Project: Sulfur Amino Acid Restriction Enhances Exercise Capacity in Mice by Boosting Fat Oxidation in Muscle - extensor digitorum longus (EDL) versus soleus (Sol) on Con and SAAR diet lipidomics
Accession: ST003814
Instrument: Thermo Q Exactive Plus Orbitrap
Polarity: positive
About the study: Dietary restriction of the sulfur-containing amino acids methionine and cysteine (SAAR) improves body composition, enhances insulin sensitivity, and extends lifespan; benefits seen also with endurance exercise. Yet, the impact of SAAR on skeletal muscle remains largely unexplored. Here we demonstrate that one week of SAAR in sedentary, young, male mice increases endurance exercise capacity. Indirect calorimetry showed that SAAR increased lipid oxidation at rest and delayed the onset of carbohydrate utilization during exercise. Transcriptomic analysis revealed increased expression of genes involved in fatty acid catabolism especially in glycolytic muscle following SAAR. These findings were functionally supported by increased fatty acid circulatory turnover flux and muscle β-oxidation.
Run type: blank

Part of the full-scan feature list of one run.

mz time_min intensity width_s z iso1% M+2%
828.753 14.18 5.9e4 20 - - -
558.326 14.18 4.8e4 46 - - -
509.503 14.20 6.2e4 6 - - -
981.858 14.23 1.4e5 17 1 75 -
574.315 14.23 5.1e4 44 - - -
534.406 14.23 3.7e4 10 - - -
687.563 14.25 9.8e4 11 - - -
490.315 14.25 5.3e4 56 - - -
420.318 14.25 5.2e4 17 - - -
437.380 14.25 5.1e4 63 - - -
636.628 14.25 4.6e4 13 - - -
341.156 14.28 6.1e4 64 - - -
762.727 14.28 5.7e4 10 - - -
312.325 14.28 4.9e4 23 - - -
628.499 14.28 4.2e4 9 - - -
768.267 14.30 1.2e5 10 - - -
763.312 14.30 6.0e4 9 - - -
478.864 14.30 4.3e4 13 - - -
647.569 14.30 4.2e4 16 - - -
318.938 14.35 4.0e4 13 - - -
399.346 14.35 3.8e4 7 - - -
432.295 14.35 3.4e4 14 - - -
610.613 14.37 7.9e4 10 - - -
798.764 14.37 4.7e4 20 - - -
741.660 14.37 4.1e4 19 - - -
615.568 14.40 8.3e4 11 - - -
554.514 14.40 8.2e4 9 - - -
700.635 14.40 8.1e4 23 - - -
593.586 14.40 6.6e4 10 - - -
425.380 14.40 5.9e4 76 - - -
751.631 14.40 4.5e4 20 - - -
476.306 14.40 4.4e4 14 - - -
692.107 14.40 4.3e4 11 - - -
383.399 14.40 3.9e4 6 - - -
760.584 14.42 6.4e4 9 - - -
295.114 14.42 5.4e4 14 - - -
646.378 14.44 4.4e4 50 - - -
557.894 14.44 3.7e4 14 - - -
413.380 14.47 9.7e4 50 - - -
650.644 14.47 8.4e4 11 - - -
500.485 14.47 6.1e4 26 - - -
878.046 14.47 6.1e4 63 - - -
474.306 14.47 4.1e4 11 - - -
589.460 14.47 3.5e4 10 - - -
764.706 14.49 4.3e4 10 - - -
840.775 14.49 4.2e4 19 - - -
707.028 14.49 4.0e4 17 - - -
674.504 14.51 5.1e4 64 - - -
848.734 14.51 4.8e4 30 - - -
580.602 14.54 2.1e5 10 1 37 -
563.575 14.54 9.3e4 11 - - -
451.396 14.54 4.7e4 17 - - -
602.353 14.54 4.3e4 23 - - -
490.337 14.54 4.1e4 16 - - -
461.362 14.54 4.1e4 6 - - -
788.609 14.54 3.3e4 7 - - -
762.556 14.56 5.8e4 57 - - -
655.318 14.59 1.7e5 10 - - -
756.326 14.59 1.3e5 27 - - -
708.685 14.59 6.3e4 54 - - -
644.494 14.59 4.6e4 17 - - -
411.365 14.59 3.5e4 10 - - -
544.457 14.61 1.4e5 21 - - -
441.188 14.61 5.1e4 41 - - -
438.227 14.61 5.1e4 56 - - -
628.550 14.61 4.0e4 13 - - -
478.864 14.63 5.4e4 26 - - -
472.217 14.63 4.7e4 30 - - -
293.208 14.66 4.3e4 11 - - -
817.756 14.66 4.3e4 17 - - -
964.713 14.66 4.1e4 14 - - -
593.597 14.66 4.1e4 10 - - -
545.460 14.68 4.2e4 11 - - -
751.632 14.68 3.8e4 17 - - -
530.478 14.70 1.2e5 14 - - -
334.185 14.70 5.2e4 24 - - -
266.255 14.70 4.2e4 30 - - -
834.599 14.73 1.0e5 10 - - -
795.438 14.73 5.5e4 14 - - -
394.346 14.75 2.4e5 11 1 32 -
666.600 14.75 1.9e5 105 - - -
393.338 14.75 7.8e4 9 - - -
535.433 14.75 7.7e4 11 - - -
582.582 14.75 6.6e4 9 - - -
439.396 14.75 5.8e4 61 - - -
647.570 14.75 4.8e4 19 - - -
589.947 14.75 4.8e4 67 - - -
792.736 14.75 4.3e4 27 - - -
787.707 14.75 4.3e4 27 - - -
283.114 14.75 4.0e4 16 - - -
495.440 14.78 1.6e5 13 - - -
613.566 14.78 8.5e4 10 - - -
630.593 14.78 7.4e4 9 - - -
455.409 14.78 6.2e4 10 - - -
531.481 14.78 3.3e4 9 - - -
700.671 14.80 8.5e4 11 - - -
846.278 14.80 5.7e4 10 - - -
690.019 14.80 5.3e4 81 - - -
708.027 14.80 4.6e4 26 - - -
318.190 14.82 6.6e4 46 - - -
449.337 14.82 4.3e4 23 - - -
788.608 14.82 4.0e4 11 - - -
731.656 14.85 5.4e4 71 - - -
705.637 14.85 4.9e4 24 - - -
319.284 14.85 4.5e4 21 - - -
741.686 14.87 1.6e5 13 1 48 -
732.546 14.87 7.5e4 322 - - -
689.018 14.87 4.7e4 20 - - -
572.436 14.87 4.3e4 50 - - -
672.525 14.89 5.5e4 20 - - -
399.346 14.89 3.9e4 14 - - -
396.419 14.92 8.0e4 9 - - -
514.501 14.92 4.8e4 50 - - -
649.401 14.92 4.3e4 14 - - -
705.612 14.94 1.1e5 14 1 62 -
279.231 14.94 5.7e4 40 - - -
445.222 14.94 5.4e4 49 - - -
792.552 14.94 5.0e4 6 - - -
735.659 14.94 4.3e4 7 - - -
700.571 14.94 4.1e4 7 - - -
556.493 14.97 1.0e5 20 - - -
430.258 14.97 5.5e4 29 - - -
334.185 14.97 4.8e4 21 - - -
474.306 14.97 4.6e4 16 - - -
339.141 14.97 4.3e4 27 - - -
647.557 14.99 1.9e5 10 1 39 -
712.679 14.99 1.8e5 11 1 41 -
642.602 14.99 1.3e5 14 1 53 -
721.644 14.99 7.4e4 11 - - -
283.008 14.99 7.0e4 189 - - -
724.680 14.99 6.7e4 16 - - -
670.633 14.99 6.7e4 17 - - -
277.179 14.99 5.8e4 24 - - -
408.367 14.99 5.3e4 16 - - -
380.336 14.99 4.4e4 13 - - -
708.509 14.99 4.0e4 7 - - -
587.550 15.01 6.7e4 41 - - -
453.412 15.01 6.0e4 63 - - -
787.710 15.01 4.8e4 9 - - -
448.290 15.01 4.1e4 14 - - -
690.262 15.04 1.7e5 10 1 30 -
607.565 15.04 6.1e4 11 - - -
490.337 15.04 5.4e4 6 - - -
668.777 15.04 4.7e4 7 - - -
582.592 15.06 2.3e5 13 - - -
547.399 15.06 1.4e5 11 - - -
283.282 15.06 7.1e4 54 - - -
521.456 15.06 6.6e4 14 - - -
344.315 15.06 6.1e4 83 - - -
561.448 15.06 6.0e4 9 - - -
509.456 15.06 5.9e4 14 - - -
542.532 15.06 4.5e4 14 - - -
530.402 15.08 1.2e5 27 - - -
706.560 15.08 8.7e4 44 - - -
427.396 15.08 8.4e4 63 - - -
642.342 15.08 6.4e4 105 - - -
584.473 15.08 5.8e4 31 - - -
711.515 15.08 5.2e4 10 - - -
513.375 15.08 5.2e4 18 - - -
528.410 15.08 5.1e4 60 - - -
817.756 15.08 4.9e4 16 - - -
472.217 15.08 4.5e4 7 - - -
595.588 15.11 1.1e5 13 - - -
819.374 15.11 8.0e4 9 - - -
332.330 15.11 6.4e4 33 - - -
360.207 15.11 5.9e4 66 - - -
544.493 15.11 5.6e4 17 - - -
312.325 15.11 4.9e4 30 - - -
681.481 15.11 4.8e4 17 - - -
357.146 15.11 4.7e4 30 - - -
834.374 15.13 1.9e5 9 1 29 -
873.420 15.13 7.5e4 10 - - -
662.592 15.13 6.6e4 10 - - -
652.318 15.13 5.7e4 21 - - -
888.775 15.13 4.8e4 63 - - -
643.296 15.13 4.1e4 17 - - -
441.412 15.16 8.6e4 80 - - -
812.271 15.16 7.1e4 10 - - -
765.763 15.16 5.7e4 31 - - -
363.310 15.16 4.2e4 20 - - -
619.917 15.18 1.1e5 253 - - -
490.315 15.18 6.2e4 41 - - -
740.597 15.18 5.6e4 81 - - -
467.427 15.18 5.3e4 21 - - -
672.525 15.20 5.3e4 20 - - -
652.659 15.23 9.7e4 10 - - -
409.382 15.23 8.5e4 24 - - -
423.177 15.23 5.7e4 90 - - -
688.520 15.23 5.5e4 19 - - -
341.156 15.23 5.1e4 21 - - -
318.190 15.23 4.9e4 13 - - -
817.756 15.23 4.9e4 14 - - -
582.544 15.23 4.8e4 9 - - -
848.734 15.23 4.4e4 20 - - -
490.337 15.23 4.1e4 13 - - -
646.378 15.23 3.6e4 9 - - -
755.701 15.25 9.9e4 11 - - -
686.556 15.25 9.8e4 11 1 41 -
657.615 15.25 7.3e4 7 - - -
691.512 15.25 5.7e4 13 - - -
547.287 15.25 4.7e4 23 - - -
785.678 15.27 8.6e4 217 - - -
635.633 15.27 6.0e4 6 - - -
878.045 15.27 5.3e4 17 - - -
705.589 15.27 5.3e4 24 - - -
834.729 15.27 4.9e4 14 - - -
702.400 15.27 4.1e4 16 - - -
582.509 15.30 1.2e5 23 - - -
341.174 15.30 6.0e4 114 - - -
692.690 15.30 5.3e4 7 - - -
682.561 15.32 8.5e4 33 - - -
455.427 15.32 6.9e4 54 - - -
528.517 15.32 5.3e4 46 - - -
696.647 15.32 4.3e4 14 - - -
408.367 15.35 5.2e4 31 - - -
266.172 15.35 4.9e4 19 - - -
570.509 15.37 8.7e4 26 - - -
469.443 15.37 6.0e4 28 - - -
799.693 15.37 5.4e4 23 - - -
622.648 15.39 1.4e5 11 1 54 -
722.749 15.39 7.2e4 9 - - -
782.461 15.39 7.2e4 63 - - -
605.622 15.39 6.9e4 9 - - -
697.644 15.39 6.7e4 78 - - -
691.978 15.39 6.7e4 131 - - -
790.587 15.39 6.0e4 245 - - -
708.732 15.42 1.9e5 13 1 41 -
528.410 15.42 5.7e4 19 - - -
683.349 15.44 2.4e5 13 1 32 -
445.222 15.44 5.8e4 31 - - -
378.211 15.44 4.8e4 27 - - -
766.552 15.46 1.5e5 11 1 48 -
696.474 15.46 1.0e5 11 - - -
828.718 15.46 4.6e4 14 - - -
647.570 15.49 8.1e4 17 - - -
623.385 15.49 5.6e4 7 - - -
815.778 15.49 5.3e4 13 - - -
904.692 15.49 4.8e4 26 - - -
916.744 15.49 4.7e4 6 - - -
735.636 15.49 4.6e4 10 - - -
618.566 15.51 8.9e4 9 - - -
490.227 15.51 8.0e4 344 - - -
714.586 15.51 6.3e4 10 - - -
891.336 15.54 1.4e5 11 - - -
896.292 15.54 1.4e5 10 - - -
699.652 15.54 1.2e5 11 - - -
527.391 15.54 8.2e4 18 - - -
551.550 15.54 7.7e4 7 - - -
690.018 15.54 6.8e4 37 - - -
614.496 15.54 6.2e4 10 - - -
412.188 15.54 5.2e4 16 - - -
714.685 15.56 2.4e5 11 1 52 -
572.488 15.56 2.0e5 13 1 38 -
544.418 15.56 2.0e5 28 1 36 -
563.464 15.56 1.6e5 13 - - -
823.469 15.56 5.3e4 11 - - -
740.703 15.58 2.4e5 16 1 54 -
686.654 15.58 2.3e5 10 1 47 -
663.579 15.58 1.3e5 14 1 43 -
589.566 15.58 4.7e4 10 - - -
689.018 15.58 4.7e4 9 - - -
277.179 15.61 5.6e4 27 - - -
394.177 15.61 5.5e4 77 - - -
536.886 15.63 1.7e5 427 - - -
769.717 15.63 1.4e5 16 - - -
919.878 15.63 9.1e4 11 - - -
700.571 15.63 7.3e4 24 - - -
647.644 15.65 1.6e5 23 1 54 -
588.501 15.65 1.0e5 9 - - -
453.224 15.65 8.5e4 175 - - -
573.464 15.65 8.5e4 9 - - -
483.440 15.65 7.4e4 7 - - -
691.550 15.65 5.8e4 19 - - -
778.588 15.68 1.9e5 14 1 66 -
864.625 15.68 1.0e5 7 - - -
531.440 15.68 5.6e4 24 - - -
836.593 15.70 2.3e5 11 1 46 -
689.532 15.70 2.2e5 27 1 60 -
790.551 15.70 2.2e5 13 1 56 -
495.265 15.70 2.1e5 10 - - -
804.567 15.70 1.7e5 11 1 56 -
749.537 15.70 1.3e5 13 - - -
850.609 15.70 1.2e5 13 - - -
728.602 15.70 1.2e5 14 - - -
624.235 15.70 1.2e5 17 - - -
490.424 15.70 9.9e4 7 - - -
688.983 15.70 8.4e4 130 - - -
371.326 15.70 7.0e4 53 - - -
420.245 15.70 6.3e4 27 - - -
794.546 15.73 2.3e5 11 1 63 -
383.140 15.73 2.3e5 11 - - -
694.494 15.73 1.9e5 10 - - -
848.666 15.73 1.7e5 14 1 74 -
551.328 15.73 1.5e5 7 - - -
800.536 15.73 1.4e5 9 1 63 -
663.999 15.73 1.4e5 7 - - -
738.521 15.73 9.9e4 7 - - -
625.235 15.73 8.7e4 6 - - -
386.340 15.73 7.7e4 13 - - -
778.552 15.75 1.8e5 14 1 66 -
787.515 15.75 1.2e5 10 - - -
892.692 15.75 9.6e4 11 - - -
701.408 15.75 9.2e4 11 - - -
646.010 15.75 7.6e4 84 - - -
738.353 15.75 7.2e4 21 - - -
662.911 15.77 1.2e5 10 - - -
382.170 15.80 9.2e4 357 - - -
272.185 15.80 6.4e4 338 - - -
671.607 15.80 6.2e4 23 - - -
768.733 15.82 1.5e5 13 - - -
589.479 15.82 1.3e5 16 - - -
438.226 15.82 6.6e4 37 - - -
363.310 15.82 5.8e4 13 - - -
549.487 15.84 1.5e5 14 - - -
484.383 15.84 7.8e4 27 - - -
692.014 15.84 6.5e4 152 - - -
344.315 15.84 5.4e4 24 - - -
572.524 15.87 1.9e5 21 - - -
718.293 15.87 1.6e5 8 - - -
283.282 15.87 9.4e4 25 - - -
689.019 15.87 6.5e4 8 - - -
623.619 15.89 1.2e5 13 - - -
711.379 15.89 1.0e5 8 - - -
769.736 15.89 9.3e4 7 - - -
689.981 15.89 8.3e4 102 - - -
311.313 15.89 8.0e4 60 - - -
455.427 15.89 7.9e4 25 - - -
490.315 15.89 6.7e4 31 - - -
541.406 15.91 1.0e5 23 - - -
667.549 15.91 8.0e4 24 - - -
577.479 15.91 7.0e4 8 - - -
708.408 15.91 6.4e4 16 - - -
277.179 15.91 5.7e4 18 - - -
672.640 15.94 8.2e4 8 - - -
830.769 15.94 7.4e4 17 - - -
688.983 15.94 6.9e4 13 - - -
732.545 15.94 6.1e4 11 - - -
693.566 15.96 2.0e5 27 - - -
628.511 15.96 9.8e4 23 - - -
697.643 15.96 9.5e4 62 - - -
584.472 15.96 7.5e4 31 - - -
446.347 15.96 6.7e4 27 - - -
537.487 15.98 1.5e5 18 1 38 -
714.586 15.98 1.5e5 14 - - -
717.553 15.98 9.1e4 27 - - -
719.541 15.98 6.5e4 10 - - -
904.691 15.98 5.9e4 20 - - -
726.707 15.98 5.7e4 11 - - -
610.539 16.01 2.3e5 16 1 43 -
761.722 16.01 7.2e4 6 - - -
731.657 16.01 5.5e4 18 - - -
465.264 16.03 6.5e4 9 - - -
675.554 16.06 7.2e4 13 - - -
702.213 16.06 6.7e4 127 - - -
615.496 16.06 5.8e4 6 - - -
739.748 16.06 5.5e4 18 - - -
334.185 16.06 5.0e4 10 - - -
394.177 16.08 6.9e4 37 - - -
694.569 16.10 8.6e4 24 - - -
748.764 16.10 8.2e4 9 - - -
799.693 16.10 5.9e4 16 - - -
722.748 16.13 1.7e5 9 1 58 -
919.878 16.13 1.6e5 13 1 64 -
598.539 16.13 1.4e5 18 - - -
636.555 16.13 1.1e5 17 - - -
576.464 16.13 8.3e4 24 - - -
772.612 16.13 7.3e4 85 - - -
728.602 16.13 6.7e4 25 - - -
572.436 16.13 5.4e4 11 - - -
589.947 16.15 4.9e4 6 - - -
956.874 16.17 6.8e4 6 - - -
805.747 16.17 6.4e4 16 - - -
664.695 16.20 1.1e5 14 - - -
615.945 16.20 7.7e4 75 - - -
961.829 16.20 6.2e4 8 - - -
742.618 16.22 1.2e5 16 - - -
516.208 16.22 7.7e4 165 - - -
647.422 16.22 5.1e4 17 - - -
480.395 16.24 6.0e4 16 - - -
646.010 16.24 5.7e4 10 - - -
386.341 16.27 2.3e5 16 - - -
765.696 16.27 1.7e5 11 1 44 -
564.411 16.27 7.9e4 7 - - -
984.904 16.29 2.2e5 8 1 67 -
989.860 16.29 1.9e5 11 1 67 -
591.582 16.29 8.8e4 31 - - -
828.754 16.29 8.3e4 17 - - -
596.508 16.29 8.1e4 106 - - -
572.449 16.31 2.0e5 27 1 36 -
313.273 16.31 1.9e5 28 - - -
380.336 16.31 5.2e4 10 - - -
764.760 16.34 8.5e4 91 - - -
469.443 16.34 6.2e4 20 - - -
761.589 16.36 1.4e5 13 1 59 -
555.422 16.36 7.2e4 20 - - -
698.593 16.39 6.9e4 7 - - -
795.706 16.39 5.6e4 14 - - -
812.706 16.39 5.1e4 11 - - -
738.622 16.41 6.5e4 14 - - -
897.265 16.43 8.6e4 6 - - -
